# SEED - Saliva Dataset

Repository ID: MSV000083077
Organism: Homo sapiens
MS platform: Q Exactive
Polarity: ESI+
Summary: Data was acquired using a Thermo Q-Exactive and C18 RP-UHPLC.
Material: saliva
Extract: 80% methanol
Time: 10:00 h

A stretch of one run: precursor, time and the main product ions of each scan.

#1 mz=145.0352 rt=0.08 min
strong (>30%): 84.960 122.019
medium (5-30%): 102.970 120.981 121.966 97.008
weak (<5%): 56.965 100.112 138.991

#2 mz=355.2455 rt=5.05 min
strong (>30%): 355.246
medium (5-30%): 308.900
weak (<5%): 228.803 109.101

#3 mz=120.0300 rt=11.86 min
strong (>30%): 113.964 88.004 97.009 117.959 89.002 85.007
medium (5-30%): 98.007 72.937 115.964 78.931 90.948 96.941 99.006 116.972
weak (<5%): 106.015 67.935 105.016 91.964

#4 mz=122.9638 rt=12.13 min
strong (>30%): 79.018 88.023 56.965
medium (5-30%): 70.013
